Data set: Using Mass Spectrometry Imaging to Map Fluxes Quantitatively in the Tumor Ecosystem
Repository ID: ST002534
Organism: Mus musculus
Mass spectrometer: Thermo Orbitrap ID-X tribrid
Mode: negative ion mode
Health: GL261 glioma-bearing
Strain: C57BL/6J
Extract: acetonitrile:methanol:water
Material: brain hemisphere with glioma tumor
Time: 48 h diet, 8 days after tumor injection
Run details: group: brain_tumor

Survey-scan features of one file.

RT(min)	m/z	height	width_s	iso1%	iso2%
2.16	187.042	1.8e4	14	-	-
2.16	189.049	1.8e4	14	-	-
2.16	173.495	1.5e4	20	-	-
2.16	188.045	1.4e4	13	-	-
2.16	191.062	1.4e4	13	-	-
2.16	227.032	8.1e3	13	-	-
2.16	270.975	5.9e3	16	-	-
2.16	75.962	5.9e3	7	-	-
2.16	291.997	5.2e3	9	-	-
2.16	74.024	5.0e3	16	-	-
2.16	188.052	5.0e3	13	-	-
2.16	272.989	4.6e3	9	-	-
2.16	118.031	4.3e3	13	-	-
2.16	186.046	4.2e3	13	-	-
2.16	196.008	4.2e3	16	-	-
2.16	178.018	3.8e3	11	-	-
2.16	199.039	3.6e3	9	-	-
2.16	195.066	3.2e3	11	-	-
2.16	91.770	2.9e3	22	-	-
2.16	162.068	2.1e3	16	-	-
2.16	226.029	2.1e3	14	-	-
2.16	269.979	2.0e3	14	-	-
2.16	271.979	2.0e3	13	-	-
2.19	111.020	3.7e4	11	-	-
2.19	113.027	2.7e4	9	-	-
2.19	112.023	2.2e4	11	-	-
2.19	115.033	1.6e4	11	-	-
2.19	92.038	1.2e4	14	-	-
2.19	92.040	1.0e4	13	-	-
2.19	92.028	7.9e3	9	-	-
2.19	224.023	6.7e3	13	27	-
2.19	92.041	5.1e3	11	-	-
2.19	163.040	4.0e3	9	-	-
2.19	274.986	3.7e3	11	-	-
2.19	89.028	3.7e3	13	-	-
2.19	92.007	2.9e3	16	-	-
2.19	92.045	2.8e3	16	-	-
2.19	92.013	2.8e3	18	-	-
2.19	89.004	2.5e3	22	-	-
2.19	272.984	2.3e3	9	-	-
2.19	351.963	2.3e3	16	-	-
2.19	92.067	2.1e3	9	-	-
2.19	91.980	2.1e3	16	-	-
2.22	154.947	1.3e4	16	-	-
2.22	92.013	6.8e3	11	-	-
2.22	92.056	5.9e3	14	-	-
2.22	272.990	4.0e3	5	-	-
2.22	119.035	3.8e3	9	-	-
2.22	89.030	2.6e3	14	-	-
2.22	335.902	2.4e3	26	-	-
2.22	89.029	2.1e3	13	-	-
2.25	135.045	8.1e3	13	-	-
2.25	93.001	6.0e3	11	-	-
2.25	130.931	4.9e3	11	-	-
2.25	79.957	3.7e3	9	-	-
2.25	204.068	3.4e3	22	-	-
2.25	119.050	2.9e3	14	-	-
2.25	160.061	2.6e3	18	-	-
2.28	116.928	3.0e4	7	-	-
2.28	172.958	1.2e4	13	-	-
2.28	152.002	1.2e4	9	-	-
2.28	482.251	3.5e3	11	-	-
2.31	91.021	1.2e4	7	-	-
2.31	258.921	7.9e3	22	-	-
2.31	175.025	4.1e3	8	-	-
2.31	474.844	3.3e3	7	45	-
2.31	195.906	2.9e3	21	-	-
2.31	292.892	2.5e3	17	-	-
2.31	372.972	2.3e3	21	-	-
2.31	136.054	1.9e3	7	-	-
2.34	134.047	3.0e4	8	-	-
2.34	194.906	2.4e4	13	-	-
2.34	104.043	1.0e4	8	-	-
2.34	336.899	8.4e3	24	27	16
2.34	235.954	6.7e3	33	-	-
2.34	87.009	6.5e3	9	-	-
2.34	272.884	5.5e3	19	-	-
2.34	202.048	5.3e3	13	-	-
2.34	93.019	2.8e3	9	-	-
2.34	396.867	2.8e3	21	-	-
2.38	116.928	3.8e4	110	-	-
2.38	78.959	5.4e3	9	-	-
2.38	153.998	4.4e3	8	-	-
2.38	78.967	4.4e3	9	-	-
2.38	73.029	4.3e3	15	-	-
2.38	187.025	3.8e3	15	-	-
2.38	147.030	2.4e3	11	-	-
2.38	194.940	2.3e3	19	-	-
2.41	95.980	2.9e4	11	-	-
2.41	129.019	2.6e4	11	-	-
2.41	79.957	1.1e4	8	-	-
2.41	106.981	6.9e3	8	-	-
2.41	153.006	6.6e3	8	-	-
2.41	98.025	3.3e3	15	-	-
2.41	132.929	2.7e3	21	-	-
2.41	99.020	2.3e3	11	-	-
2.44	136.054	1.1e4	8	-	-
2.44	191.020	9.2e3	15	-	-
2.44	92.022	5.5e3	9	-	-
2.44	403.946	3.5e3	13	-	-
2.44	114.936	3.3e3	13	-	-
2.44	173.082	3.1e3	21	-	-
2.44	474.844	3.0e3	9	-	-
2.44	155.947	2.6e3	22	-	-
2.44	140.986	2.6e3	13	-	-
2.44	414.878	2.5e3	15	-	-
2.47	87.045	6.6e3	11	-	-
2.47	325.968	4.0e3	15	-	-
2.47	80.965	3.8e3	28	-	-
2.47	173.984	2.4e3	11	-	-
2.47	115.040	2.1e3	19	-	-
2.47	403.944	1.9e3	17	-	-
2.50	166.054	3.9e4	26	-	-
2.50	112.052	1.9e4	21	-	-
2.50	99.009	7.8e3	15	-	-
2.50	78.959	5.3e3	15	-	-
2.50	134.036	4.0e3	17	-	-
2.50	91.059	3.5e3	11	-	-
2.53	119.035	1.3e4	22	-	-
2.53	99.926	5.8e3	20	-	-
2.53	89.052	3.9e3	11	-	-
2.53	99.020	3.5e3	13	-	-
2.53	115.076	2.8e3	9	-	-
2.53	132.049	2.4e3	11	-	-
2.53	153.002	2.3e3	13	-	-
2.56	359.124	6.7e3	19	24	-
2.56	179.059	5.0e3	18	27	-
2.56	543.220	2.9e3	11	-	-
2.56	129.056	2.7e3	26	-	-
2.56	159.030	2.3e3	16	-	-
2.56	116.025	2.0e3	17	-	-
2.60	191.020	1.3e4	9	-	-
2.60	533.185	6.1e3	16	45	-
2.60	359.126	5.4e3	22	30	-
2.60	75.009	5.2e3	19	-	-
2.60	288.072	3.7e3	20	-	-
2.60	132.929	3.0e3	7	-	-
2.60	149.056	3.0e3	13	-	-
2.60	102.056	2.9e3	22	-	-
2.60	537.200	2.8e3	13	-	-
2.60	404.034	2.3e3	15	-	-
2.60	116.934	2.1e3	33	-	-
2.63	128.035	1.1e4	15	-	-
2.63	77.970	1.0e4	17	-	-
2.63	192.059	8.9e3	13	-	-
2.63	191.055	8.8e3	14	-	-
2.63	192.066	8.7e3	13	-	-
2.63	107.035	4.4e3	14	-	-
2.63	134.042	4.4e3	13	-	-
2.63	71.014	4.1e3	19	-	-
2.63	448.041	3.8e3	18	-	-
2.63	98.025	3.0e3	13	-	-
2.63	130.023	3.0e3	13	-	-
2.63	189.049	2.8e3	20	-	-
2.63	542.219	2.5e3	11	-	-
2.63	331.128	2.4e3	20	-	-
2.63	173.009	2.2e3	7	-	-
2.66	135.044	2.2e4	14	12	12
2.66	92.026	1.8e4	13	10	5
2.66	533.189	8.6e3	9	32	21
2.66	538.202	8.2e3	14	40	27
2.66	159.023	6.1e3	7	-	-
2.66	199.025	6.0e3	18	-	-
2.66	157.016	5.8e3	9	-	-
2.66	540.212	4.0e3	11	51	-
2.66	116.035	3.7e3	50	-	-
2.66	543.223	2.7e3	9	-	-
2.66	103.022	2.5e3	11	-	-
2.66	541.216	2.3e3	11	-	-
2.66	293.088	2.2e3	18	-	-
2.66	89.052	2.2e3	9	-	-
2.66	453.058	2.2e3	13	-	-
2.66	544.226	2.0e3	9	45	-
2.69	89.023	1.8e4	13	-	-
2.69	157.123	1.3e4	22	-	-
2.69	158.020	1.0e4	7	-	-
2.69	133.051	6.8e3	14	12	-
2.69	326.111	5.2e3	22	15	-
2.69	317.112	4.9e3	18	-	-
2.69	189.056	4.8e3	14	-	-
2.69	123.902	4.6e3	18	-	-
2.69	94.039	2.9e3	7	-	-
2.69	539.204	2.4e3	16	-	-
2.69	161.009	2.3e3	18	-	-
2.69	318.116	1.9e3	18	-	-
2.72	312.095	1.2e4	18	-	-
2.72	78.967	7.9e3	11	-	-
2.72	132.049	7.0e3	11	-	-
2.72	101.061	5.9e3	42	-	-
2.72	175.025	4.9e3	14	-	-
2.72	329.085	4.7e3	18	-	-
2.72	140.986	3.9e3	16	-	-
2.72	114.030	3.7e3	18	-	-
2.72	138.054	2.0e3	14	-	-
2.75	124.991	3.2e4	5	4	-
2.75	271.107	2.3e4	20	-	-
2.75	159.023	1.2e4	12	-	-
2.75	130.042	1.0e4	9	-	-
2.75	157.016	9.8e3	11	-	-
2.75	156.013	9.5e3	12	-	-
2.75	272.110	7.8e3	21	-	-
2.75	273.113	7.3e3	20	-	-
2.75	146.046	7.0e3	14	-	-
2.75	121.029	6.1e3	30	-	-
2.75	270.103	6.0e3	18	-	-
2.75	160.026	5.5e3	13	-	-
2.75	269.100	5.4e3	20	-	-
2.75	155.010	4.8e3	16	-	-
2.75	79.030	4.8e3	28	-	-
2.75	274.117	3.7e3	16	-	-
2.75	142.051	2.0e3	21	-	-
2.77	133.052	1.9e4	11	-	-
2.77	129.039	1.1e4	7	-	-
2.77	114.936	6.2e3	22	-	-
2.77	130.022	3.5e3	7	-	-
2.77	99.020	3.4e3	9	-	-
2.77	173.009	3.3e3	11	-	-
2.77	103.022	2.7e3	7	-	-
2.81	111.009	1.1e4	27	-	-
2.81	357.089	4.4e3	18	-	-
2.81	325.185	2.5e3	18	-	-
2.81	197.958	2.5e3	9	-	-
2.83	79.957	2.3e4	12	-	-
2.83	201.113	1.8e4	7	-	-
2.83	124.990	1.5e4	9	8	29
2.83	96.985	5.8e3	35	-	-
2.83	171.139	5.6e3	27	-	-
2.83	105.047	5.5e3	9	-	-
2.83	131.035	5.1e3	14	-	-
2.83	232.925	5.0e3	50	-	-
2.83	242.025	4.8e3	38	-	-
2.83	106.981	4.0e3	12	-	-
2.83	148.052	3.7e3	9	-	-
2.83	482.329	3.5e3	20	-	-
2.83	149.047	3.2e3	11	-	-
2.83	194.030	3.1e3	21	-	-
2.83	160.949	3.0e3	23	-	-
2.83	154.087	2.9e3	16	-	-
2.86	154.947	3.3e4	48	-	-
2.86	93.001	2.6e4	50	-	-
2.86	198.954	1.0e4	26	-	-
2.86	92.022	8.7e3	19	-	-
2.86	467.357	7.0e3	30	-	-
2.86	100.053	7.0e3	7	-	-
2.86	161.045	6.8e3	30	-	-
2.86	123.902	6.5e3	11	-	-
2.86	145.014	4.5e3	12	-	-
2.86	169.098	4.5e3	19	-	-
2.86	117.019	3.5e3	20	-	-
2.86	107.053	3.5e3	12	-	-
2.86	659.413	3.5e3	19	-	-
2.86	173.957	3.2e3	43	-	-
2.86	124.040	2.9e3	14	-	-
2.86	420.333	2.5e3	12	-	-
2.86	132.029	2.0e3	9	-	-
2.89	172.958	3.6e4	49	-	-
2.89	201.113	3.4e4	14	12	-
2.89	482.333	9.8e3	21	-	-
2.89	74.991	7.1e3	11	-	-
2.89	114.936	6.8e3	10	-	-
2.89	518.316	6.7e3	14	41	-
2.89	98.025	5.9e3	21	-	-
2.89	454.290	5.8e3	19	-	-
2.89	255.229	5.5e3	16	-	-
2.89	94.978	5.4e3	14	-	-
2.89	129.056	4.0e3	19	-	-
2.89	125.900	3.7e3	16	-	-
2.89	102.020	3.4e3	17	-	-
2.89	155.947	3.2e3	24	-	-
2.89	174.955	3.1e3	21	-	-
2.89	175.061	3.0e3	14	-	-
2.89	317.531	3.0e3	11	-	-
2.89	275.935	2.9e3	23	-	-
2.89	267.233	2.9e3	31	-	-
2.89	136.007	2.4e3	16	-	-
2.92	104.043	2.0e4	30	-	-
2.92	87.009	8.5e3	41	-	-
2.92	102.056	5.1e3	18	-	-
2.92	106.050	4.8e3	14	-	-
2.92	105.047	4.3e3	14	-	-
2.92	142.998	3.7e3	24	-	-
2.92	243.985	2.6e3	10	-	-
2.95	75.962	2.7e4	46	-	-
2.95	119.035	1.4e4	9	-	-
2.95	276.932	1.2e4	23	-	-
2.95	144.975	1.2e4	30	-	-
2.95	480.370	1.0e4	28	42	-
2.95	173.009	9.6e3	10	-	-
2.95	169.098	8.1e3	14	-	-
2.95	88.040	7.9e3	42	-	-
2.95	233.030	7.0e3	53	-	-
2.95	93.019	7.0e3	36	-	-
2.95	130.023	5.8e3	16	-	-
2.95	99.020	5.5e3	10	-	-
2.95	241.217	5.2e3	17	-	-
2.95	80.965	4.3e3	65	-	-
2.95	78.974	4.1e3	40	-	-
2.95	113.025	4.1e3	31	-	-
2.95	132.029	3.9e3	24	-	-
2.95	84.009	3.7e3	62	-	-
2.95	197.958	3.3e3	29	-	-
2.95	213.186	3.0e3	23	-	-
2.95	156.944	2.8e3	23	-	-
2.95	131.026	2.6e3	40	-	-
2.95	105.936	2.5e3	19	-	-
2.95	277.931	2.1e3	17	-	-
2.95	208.119	2.0e3	10	-	-
2.98	96.977	2.9e4	93	-	-
2.98	129.039	2.5e4	17	-	-
2.98	85.030	1.9e4	64	-	-
2.98	171.066	1.8e4	12	-	-
2.98	111.009	1.6e4	10	-	-
2.98	155.002	1.1e4	19	-	-
2.98	140.986	1.1e4	24	-	-
2.98	101.061	9.3e3	19	-	-
2.98	78.959	7.8e3	24	-	-
2.98	100.053	6.7e3	10	-	-
2.98	99.926	6.5e3	45	-	-
2.98	143.108	6.0e3	35	-	-
2.98	87.045	5.7e3	22	-	-
2.98	253.217	5.6e3	76	-	-
2.98	523.367	5.6e3	17	-	-
2.98	100.986	5.5e3	38	-	-
2.98	121.041	5.3e3	21	-	-
2.98	485.358	4.5e3	22	-	-
2.98	93.047	4.4e3	12	-	-
2.98	79.030	4.4e3	22	-	-
2.98	311.169	4.2e3	24	-	-
2.98	566.332	4.0e3	27	-	-
2.98	237.092	3.8e3	35	-	-
2.98	129.092	3.3e3	35	-	-
2.98	157.087	2.8e3	71	-	-
2.98	295.264	2.6e3	19	-	-
2.98	183.103	2.4e3	17	-	-
3.01	157.123	2.9e4	21	-	-
3.01	111.020	2.9e4	7	-	-
3.01	293.176	2.7e4	28	-	-
3.01	146.046	2.7e4	19	-	-
3.01	466.354	2.3e4	28	-	-
3.01	91.040	2.1e4	14	-	-
3.01	83.025	2.1e4	48	-	-
3.01	77.970	2.0e4	26	-	-
3.01	143.035	1.9e4	16	-	-
3.01	875.673	1.9e4	19	52	18
3.01	270.812	1.5e4	69	-	-
3.01	134.036	1.4e4	36	-	-
3.01	78.967	1.4e4	33	-	-
3.01	121.029	1.2e4	67	-	-
3.01	482.338	1.1e4	7	-	-
3.01	392.317	9.3e3	22	-	-
3.01	71.014	9.2e3	28	-	-
3.01	525.373	8.2e3	16	-	-
3.01	524.370	7.8e3	16	-	-
3.01	526.377	7.6e3	16	-	-
3.01	178.051	7.5e3	72	-	-
3.01	145.014	7.4e3	10	-	-
3.01	521.360	7.0e3	16	45	-
3.01	130.087	6.6e3	24	-	-
3.01	328.045	6.0e3	17	-	-
3.01	559.378	5.6e3	17	-	-
3.01	92.043	5.5e3	9	-	-
3.01	162.982	5.2e3	17	-	-
3.01	68.996	4.5e3	9	-	-
3.01	74.024	4.4e3	23	-	-
3.01	236.105	4.2e3	28	-	-
3.01	227.165	4.1e3	53	-	-
3.01	333.062	3.6e3	19	-	-
3.01	144.030	3.4e3	16	-	-
3.01	133.033	3.3e3	19	-	-
3.01	723.353	3.3e3	12	-	-
3.01	124.040	2.9e3	9	-	-
3.01	137.027	2.9e3	16	-	-
3.01	185.082	2.7e3	16	-	-
3.01	113.055	2.7e3	23	-	-
3.01	179.056	2.6e3	41	-	-
3.04	236.005	2.3e4	37	-	-
3.04	219.015	2.1e4	65	14	-
3.04	237.125	2.0e4	69	18	-
3.04	99.009	1.9e4	47	-	-
3.04	438.313	1.0e4	14	-	-
3.04	197.040	7.9e3	28	-	-
3.04	190.036	7.7e3	22	-	-
3.04	113.579	7.3e3	46	-	-
3.04	199.170	6.8e3	19	-	-
3.04	255.229	6.6e3	12	-	-
3.04	225.035	5.1e3	22	-	-
3.04	435.323	4.3e3	12	-	-
3.04	116.934	4.1e3	10	-	-
3.04	202.079	4.0e3	22	-	-
3.04	192.023	3.6e3	35	-	-
3.04	820.569	3.3e3	16	-	-
3.04	73.029	3.3e3	31	-	-
3.04	663.568	3.1e3	16	-	-
3.04	303.233	3.0e3	21	-	-
3.04	450.359	2.7e3	21	-	-
3.04	96.009	2.6e3	40	-	-
3.04	117.056	2.5e3	39	-	-
3.04	93.035	2.5e3	31	-	-
3.04	88.004	2.3e3	24	-	-
3.04	430.291	2.2e3	17	-	-
